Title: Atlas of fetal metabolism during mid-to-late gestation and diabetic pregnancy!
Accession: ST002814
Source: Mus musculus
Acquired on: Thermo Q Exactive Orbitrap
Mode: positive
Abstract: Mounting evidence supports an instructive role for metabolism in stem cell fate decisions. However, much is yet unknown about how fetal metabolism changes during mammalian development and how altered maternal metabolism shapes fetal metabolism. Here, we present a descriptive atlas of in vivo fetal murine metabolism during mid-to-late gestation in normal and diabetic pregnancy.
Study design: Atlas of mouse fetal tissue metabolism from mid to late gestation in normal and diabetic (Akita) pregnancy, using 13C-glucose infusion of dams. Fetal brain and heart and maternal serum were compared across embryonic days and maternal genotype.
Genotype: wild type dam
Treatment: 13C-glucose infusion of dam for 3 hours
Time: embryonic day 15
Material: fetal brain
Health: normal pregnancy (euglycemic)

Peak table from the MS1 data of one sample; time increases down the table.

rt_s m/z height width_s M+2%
1392 171.1195 7.1e3 25 -
1392 142.0257 6.7e3 104 -
1395 184.1686 1.9e4 38 -
1395 186.9515 1.3e4 150 -
1395 198.0542 1.3e4 18 -
1395 130.0646 6.9e3 18 -
1395 147.0546 5.8e3 25 -
1399 138.0655 1.7e4 45 -
1399 642.5991 5.6e3 39 -
1399 135.0798 5.0e3 158 -
1402 308.0892 1.3e4 109 -
1402 185.1275 4.3e3 79 -
1406 212.1739 1.0e4 36 -
1413 200.9671 2.2e4 168 -
1413 154.9894 1.0e4 29 -
1413 298.3450 7.0e3 47 -
1413 151.0317 6.0e3 25 -
1413 258.2777 4.6e3 22 -
1417 270.3137 8.9e3 50 -
1417 116.1067 4.9e3 126 -
1417 188.9472 4.8e3 79 -
1417 241.2149 4.4e3 72 -
1420 178.9853 4.4e4 140 -
1420 214.9825 1.4e4 175 -
1420 217.0808 6.0e3 235 -
1420 295.9710 5.6e3 116 -
1420 209.0118 4.9e3 76 -
1424 242.2826 2.5e4 57 -
1424 214.2516 2.0e4 68 -
1424 196.0118 1.3e4 150 -
1424 371.0270 8.0e3 260 -
1424 202.9625 7.3e3 168 -
1424 194.0042 5.9e3 119 -
1424 170.9965 4.3e3 83 -
1424 215.1377 4.0e3 47 -
1428 180.9807 1.7e4 143 -
1428 210.0273 1.2e4 144 -
1428 366.0717 3.8e3 61 -
1428 134.0442 3.7e3 72 -
1431 164.9698 8.7e3 122 -
1431 216.9781 6.4e3 112 -
1431 170.0805 3.9e3 22 -
1435 193.0009 9.4e4 140 -
1435 169.0010 1.2e4 140 -
1435 181.9961 8.4e3 129 -
1442 194.9963 3.5e4 144 -
1442 207.0165 1.3e4 126 -
1442 138.0542 3.8e3 43 -
1446 230.1293 5.4e3 29 -
1446 212.0235 5.3e3 115 -
1449 194.1529 1.1e4 50 -
1449 244.2619 5.4e3 32 -
1449 267.1700 3.5e3 18 -
1453 268.1526 4.4e3 105 -
1453 171.1057 4.3e3 47 -
1453 183.0166 4.0e3 58 -
1453 242.1737 3.7e3 25 -
1460 322.0347 3.5e3 22 -
1464 171.1196 6.5e3 40 -
1464 196.9940 5.1e3 68 -
1467 91.0544 5.3e3 26 -
1467 164.1062 4.1e3 47 -
1478 212.0731 1.1e4 157 -
1478 195.1368 4.5e3 86 -
1478 324.1421 4.3e3 220 -
1478 180.1122 4.0e3 29 -
1478 167.0808 3.7e3 18 -
1482 212.0102 2.2e4 25 -
1482 179.1057 4.6e3 130 -
1482 323.1679 4.5e3 57 -
1482 380.3345 4.3e3 90 -
1486 171.1194 6.7e3 40 -
1486 226.1212 5.3e3 25 -
1486 209.0590 5.0e3 76 -
1486 232.1893 4.3e3 33 -
1493 171.0870 8.8e3 25 -
1493 258.2776 5.9e3 43 -
1496 399.2102 6.2e3 144 -
1496 247.2252 5.6e3 76 -
1496 211.0956 5.3e3 22 -
1496 199.1318 4.9e3 98 -
1496 137.0243 4.8e3 79 -
1500 212.0594 2.6e4 36 -
1500 212.1037 2.0e4 115 -
1500 171.1032 5.8e3 101 -
1504 333.1873 4.0e3 18 -
1507 212.1278 3.0e4 29 -
1511 212.1765 3.8e4 18 -
1511 171.1716 1.2e4 86 -
1511 201.1474 4.9e3 136 -
1511 319.1643 4.8e3 101 -
1511 309.1788 4.2e3 22 -
1511 242.1737 4.1e3 32 -
1514 171.1192 8.1e3 57 -
1514 224.0902 4.4e3 140 -
1514 122.0960 4.1e3 105 -
1522 230.2465 6.2e4 43 -
1522 212.1229 1.6e4 14 -
1522 409.2420 7.7e3 200 -
1522 159.1484 7.4e3 235 -
1522 140.0699 5.1e3 100 -
1522 229.1255 4.9e3 89 -
1522 241.1434 4.6e3 115 -
1522 199.0957 4.6e3 83 -
1522 299.1583 4.4e3 43 -
1522 237.1843 4.4e3 100 -
1522 173.1275 4.2e3 97 -
1522 200.1713 3.7e3 65 -
1525 171.1044 6.6e3 75 -
1525 341.2160 6.2e3 163 -
1525 306.2979 4.1e3 40 -
1525 347.1942 4.1e3 40 -
1525 257.2203 4.0e3 21 -
1529 194.1529 1.3e4 54 -
1529 230.1293 7.2e3 39 -
1529 212.0771 6.6e3 119 -
1529 167.0808 5.3e3 60 -
1529 269.2093 4.6e3 94 -
1532 260.1476 4.2e3 14 -
1532 148.0960 3.6e3 21 -
1536 304.2980 1.5e4 53 -
1536 212.1357 7.5e3 50 -
1536 331.1843 4.4e3 78 -
1539 171.1195 8.6e3 63 -
1539 89.0710 4.2e3 28 -
1539 232.1894 4.1e3 25 -
1539 195.1368 4.1e3 32 -
1539 157.1328 4.0e3 68 -
1543 388.3397 4.6e3 72 -
1543 278.0828 3.8e3 18 -
1546 166.1430 5.0e3 232 -
1550 212.0573 2.2e4 25 -
1550 171.1044 6.9e3 152 -
1550 171.1056 6.4e3 29 -
1550 141.0651 4.7e3 35 -
1550 245.2093 4.7e3 146 -
1550 142.0257 4.3e3 22 -
1550 190.1429 4.1e3 14 -
1550 177.1476 4.0e3 25 -
1554 202.2155 2.5e4 43 -
1554 241.1435 4.0e3 32 -
1557 213.0936 1.9e4 25 -
1557 212.0639 1.6e4 39 -
1560 268.1526 5.1e3 98 -
1560 138.0543 3.8e3 31 -
1564 212.0133 1.9e4 82 -
1568 171.1725 8.1e3 56 -
1568 490.9770 6.6e3 28 -
1571 228.2672 8.4e3 92 -
1571 344.2252 3.7e3 21 -
1575 294.1315 4.6e3 114 -
1575 138.0907 4.4e3 87 -
1578 211.0956 4.7e3 102 -
1578 195.1370 4.3e3 32 -
1578 205.1173 3.9e3 60 -
1582 333.1873 4.4e3 53 -
1585 298.2723 4.5e3 196 -
1585 116.1067 4.5e3 88 -
1585 137.0242 3.8e3 28 -
1588 171.0892 8.6e3 49 -
1588 143.0695 4.3e3 24 -
1588 331.1712 3.8e3 14 -
1592 213.1945 5.3e3 53 -
1592 237.1842 4.6e3 14 -
1592 278.0827 3.9e3 31 -
1595 164.0909 5.0e3 70 -
1595 347.1941 3.8e3 28 -
1599 200.2361 9.0e3 91 -
1599 214.2155 6.7e3 45 -
1599 174.1843 4.8e3 25 -
1599 231.0494 4.5e3 60 -
1599 224.0902 4.3e3 52 -
1599 269.2091 4.2e3 14 -
1599 215.1377 4.0e3 70 -
1603 158.1896 3.9e4 66 -
1603 212.0515 9.0e3 38 -
1603 171.1194 7.7e3 18 -
1603 179.1057 5.1e3 74 -
1603 140.0699 4.8e3 46 -
1606 186.2207 4.0e4 184 -
1606 299.1583 4.5e3 70 -
1606 134.0802 4.3e3 92 -
1606 241.1433 4.3e3 25 -
1606 319.1643 3.7e3 17 -
1610 212.0609 3.8e4 120 -
1610 194.1281 4.7e3 97 -
1610 230.1293 4.6e3 28 -
1613 212.0708 1.2e4 14 -
1617 212.1770 2.6e4 21 -
1617 171.1714 7.7e3 31 -
1617 209.0590 4.6e3 21 -
1617 170.0805 4.4e3 53 -
1623 171.1194 8.2e3 21 -
1623 323.1679 4.4e3 67 -
1623 226.1584 4.2e3 56 -
1627 331.1717 5.1e3 39 -
1627 119.0852 4.6e3 42 -
1631 269.2093 3.8e3 21 -
1631 134.0806 3.6e3 18 -
1634 78.9559 4.9e3 59 -
1634 153.0500 4.6e3 25 -
1634 148.0960 4.5e3 67 -
1638 141.0651 4.0e3 45 -
1641 212.1357 1.1e4 101 -
1641 230.1164 4.4e3 63 -
1648 283.1013 5.3e3 45 -
1648 243.1939 5.3e3 245 -
1648 201.1474 4.6e3 91 -
1648 204.0855 4.6e3 35 -
1651 280.1526 4.5e3 21 -
1651 241.1786 4.2e3 31 -
